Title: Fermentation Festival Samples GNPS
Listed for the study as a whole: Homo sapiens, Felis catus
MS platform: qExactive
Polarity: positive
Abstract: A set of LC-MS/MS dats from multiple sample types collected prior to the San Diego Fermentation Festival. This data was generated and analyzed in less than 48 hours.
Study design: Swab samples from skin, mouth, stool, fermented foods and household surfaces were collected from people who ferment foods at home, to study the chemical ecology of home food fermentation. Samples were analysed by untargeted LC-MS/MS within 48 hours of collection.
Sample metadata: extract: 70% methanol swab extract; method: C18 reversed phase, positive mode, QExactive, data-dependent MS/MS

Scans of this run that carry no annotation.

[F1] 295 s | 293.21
107.0858 6
119.0858 7
123.0805 6
149.0958 9
151.1115 42
163.1115 12
177.1270 8
223.1327 9
275.2001 17
293.2106 100

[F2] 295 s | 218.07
105.0338 100
106.0372 3
179.0012 11
197.0118 49
215.0224 17

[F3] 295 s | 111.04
111.0443 34
111.0807 100
111.0920 17

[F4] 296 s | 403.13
113.9638 100
131.9742 34
149.0598 3
193.9201 3
211.9307 36
229.9411 6
241.1236 5
257.1193 6
259.1349 48
277.1456 14

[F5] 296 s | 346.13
105.0337 19
136.9213 2
149.0596 100
154.9320 6
163.0388 3
163.0751 2
172.9425 13
190.9530 7
207.0649 4
341.1298 6

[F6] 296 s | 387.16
136.9213 10
154.9319 29
172.9426 75
190.9530 51
208.9639 2
305.1075 3
323.1192 27
341.1299 100
359.1404 12

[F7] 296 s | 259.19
107.0858 19
111.0809 2
117.0911 4
125.0962 100
135.0803 10
143.1064 15
153.0908 12
171.1015 18
189.1119 58
241.2716 11

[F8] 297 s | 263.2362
109.1014 55
121.1012 28
123.1168 31
133.1012 32
135.1167 24
147.1166 33
149.1323 24
161.1322 27
245.2260 100
263.2365 91

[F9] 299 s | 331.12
105.0338 30
121.0285 43
149.0596 100
165.0544 93

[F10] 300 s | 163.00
105.0338 32
107.0858 4
116.9663 30
121.1012 2
139.9820 100
145.0643 2

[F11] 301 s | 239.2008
105.0338 37
109.1013 100
119.0856 36
121.1013 46
123.1168 54
133.1011 47
137.1324 32
147.1167 48
203.1792 98
221.1897 49

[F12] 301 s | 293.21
105.0337 13
125.0962 13
149.0596 42
149.0960 15
151.1115 34
163.1115 20
165.1273 22
177.1270 11
275.2001 24
293.2112 100

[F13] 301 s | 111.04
111.0441 41
111.0807 100
111.0920 27

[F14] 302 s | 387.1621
125.0960 2
136.9213 11
154.9319 27
172.9425 75
190.9530 49
208.9635 2
305.1073 4
323.1189 27
341.1299 100
359.1401 12

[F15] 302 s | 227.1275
107.0858 11
109.1014 13
123.0806 4
125.0961 46
135.0804 7
151.1114 5
153.0908 4
171.1013 9
189.1118 30
227.1273 100

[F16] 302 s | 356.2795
128.1434 100
140.1068 17
142.1589 21
170.1537 25
261.2208 25
278.2473 20
279.2311 18
296.2579 92
338.2685 21
356.2786 35

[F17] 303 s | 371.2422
107.0857 21
109.1014 19
125.0961 100
127.1117 49
135.0802 9
153.0910 8
171.1011 22
189.1118 40
227.1276 13
371.2412 17

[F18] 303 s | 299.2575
107.0859 43
109.1014 93
111.1171 40
123.1168 79
133.1011 54
137.1323 41
141.1272 100
147.1166 38
155.1427 86
245.2258 51

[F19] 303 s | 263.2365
109.1014 58
119.0857 29
121.1013 39
123.1168 30
133.1011 38
147.1167 34
149.1323 27
161.1322 30
245.2260 100
263.2365 96

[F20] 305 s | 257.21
107.0857 56
109.1014 100
119.0856 43
121.1012 37
123.1168 61
133.1009 59
137.1323 38
147.1164 38
203.1792 83
211.2051 49

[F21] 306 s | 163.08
105.0337 44
107.0858 3
109.0649 2
116.9663 24
119.0492 100
139.9819 100

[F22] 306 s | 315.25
105.0337 19
109.1014 2
121.1012 3
141.1271 6
149.0595 100
187.1114 34
199.1113 2
227.1427 3
269.1894 4

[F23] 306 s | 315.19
105.0337 18
121.1012 3
123.1168 2
141.1271 6
149.0595 100
187.1114 35
199.1113 2
227.1424 3
269.1895 4
315.1947 15

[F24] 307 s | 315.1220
105.0337 19
109.1013 4
121.1011 4
123.1169 3
141.1271 8
149.0595 100
187.1114 28
199.1111 2
269.1893 3
279.2314 3

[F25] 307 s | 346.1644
105.0337 8
119.0492 23
149.0595 71
163.0751 100

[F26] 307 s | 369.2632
105.0700 10
107.0856 22
121.1011 24
133.1011 12
135.1167 35
149.1322 14
151.1114 11
161.1320 19
179.1427 100
277.2155 23

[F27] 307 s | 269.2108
107.0858 14
109.1013 36
121.1011 16
123.1167 13
127.1116 17
135.1169 21
141.0908 100
149.1324 13
155.1064 13
251.2000 21

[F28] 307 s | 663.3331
125.0955 3
189.1119 3
211.0935 12
227.1271 11
249.1092 48
335.2153 2
351.1184 2
437.2135 27
475.2294 41
663.3284 100

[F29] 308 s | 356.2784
121.1010 11
128.1434 14
142.1589 100
184.1696 26
261.2208 24
278.2472 16
279.2313 12
296.2578 91
338.2684 19
356.2789 35

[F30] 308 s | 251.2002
107.0858 29
109.1014 61
119.0858 22
121.1013 31
133.1012 20
135.1166 45
137.0960 43
141.0909 100
151.1115 34
251.2001 43

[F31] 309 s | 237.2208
107.0858 36
109.1014 45
121.1013 65
123.1169 37
135.1168 74
137.1324 26
149.1323 52
163.1480 35
219.2105 100
237.2209 90

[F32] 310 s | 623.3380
107.0855 2
125.0962 6
189.1113 5
209.1143 21
211.0935 13
227.1273 9
425.3401 2
435.2346 43
437.2134 22
623.3377 100

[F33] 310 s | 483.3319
123.0805 83
125.0961 37
189.1117 36
383.2931 19
401.3039 51
411.2895 16
419.3150 44
429.2991 100
447.3091 57
465.3202 23

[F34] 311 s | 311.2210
107.0857 12
109.1012 13
111.0442 16
121.1011 11
125.0961 11
153.1272 12
229.1949 14
247.2052 26
275.2000 27
293.2103 100

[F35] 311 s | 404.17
105.0337 63
149.0595 100
177.0545 6
221.0804 14

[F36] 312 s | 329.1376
105.0337 21
109.0650 2
109.1014 6
119.0492 35
121.1013 3
135.1168 3
149.0595 83
163.0751 100
276.2040 3
294.2138 3

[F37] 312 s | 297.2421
107.0857 75
109.1014 98
121.1013 100
123.1168 64
135.1167 88
137.1324 53
149.1323 67
243.2105 40
261.2208 70
279.2315 72

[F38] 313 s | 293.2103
109.1014 19
121.1013 18
125.0961 24
149.0959 28
151.1116 30
163.1116 26
179.1425 19
247.2050 29
275.2000 50
293.2105 100

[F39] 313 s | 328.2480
107.0858 25
109.1013 35
125.0961 100
133.1010 49
137.0960 19
151.1115 39
177.1274 19
247.2051 33
275.2000 58
293.2105 69

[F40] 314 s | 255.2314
107.0857 59
109.1014 56
111.0805 37
121.1012 99
125.0962 42
135.1167 100
139.1115 38
149.1324 88
163.1480 57
219.2106 74

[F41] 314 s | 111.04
111.0443 43
111.0807 100
111.0919 30

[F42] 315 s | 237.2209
107.0857 38
109.1014 49
113.0599 28
121.1012 72
123.1169 39
135.1167 85
149.1324 55
163.1479 32
219.2106 94
237.2208 100

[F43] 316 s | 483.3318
109.0650 63
125.0962 11
321.2419 12
383.2932 14
401.3042 72
411.2880 20
419.3146 58
429.2991 100
447.3092 54
465.3203 12

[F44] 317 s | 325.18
109.1013 2
110.9842 3
138.9789 31
156.9894 100
213.0518 21
307.2617 2

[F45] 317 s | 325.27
109.1013 2
110.9843 3
138.9789 32
156.9895 100
213.0519 20
307.2617 2

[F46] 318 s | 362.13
105.0337 100
106.0370 9
163.0750 46
164.0784 19
165.0807 11
179.0012 3
197.0117 15
215.0222 5
341.0688 4
359.0789 2

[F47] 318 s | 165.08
105.0338 79
106.0371 80
107.0394 98
119.0855 2
141.9782 9
165.0808 100

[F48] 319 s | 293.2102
127.1117 22
130.9788 15
149.0959 36
150.9838 15
151.1116 16
163.1113 15
179.1426 33
247.2052 100
275.2001 26
293.2101 54

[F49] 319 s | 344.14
105.0337 100
106.0370 52
163.0751 99
164.0785 98

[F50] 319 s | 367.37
193.1217 2
322.3096 100
367.3674 31

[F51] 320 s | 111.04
102.9566 100

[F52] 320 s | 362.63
105.0338 100
106.0371 16
107.0392 2
163.0751 48
164.0785 25
165.0808 13
179.0011 3
197.0118 14
215.0225 4
341.0692 3

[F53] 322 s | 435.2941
101.0964 9
107.0705 18
111.0442 15
145.1221 28
155.0701 100
157.0857 17
163.1326 43
173.0806 21
217.1067 13
261.1328 6

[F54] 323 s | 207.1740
105.0701 12
107.0857 100
109.1016 2
119.0858 3
133.1011 11
147.1165 2
189.1634 8
207.1740 13

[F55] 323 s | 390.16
201.1481 7
243.1626 11
261.1735 10
269.1778 6
285.1734 6
287.1888 100
305.1992 12
349.1348 25
367.1453 60
385.1552 9

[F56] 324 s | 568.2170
105.0337 13
149.0595 100
193.0856 13

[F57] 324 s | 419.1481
105.0337 25
149.0596 98
209.0594 23
253.0854 100

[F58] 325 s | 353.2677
107.0856 59
109.1013 78
121.1013 60
123.1168 38
135.1167 67
147.1167 36
169.1584 62
183.1375 100
251.2362 38
335.1660 37

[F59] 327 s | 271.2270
109.1013 85
113.0963 30
119.0859 21
121.1012 23
123.1168 29
127.1117 100
133.1010 27
135.1166 26
147.1167 21
217.1948 41

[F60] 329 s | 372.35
105.0337 100
106.0370 14
107.0706 9
109.1013 3
163.0751 37
164.0787 7
239.0006 5
283.2625 76
295.0252 5
372.3464 7
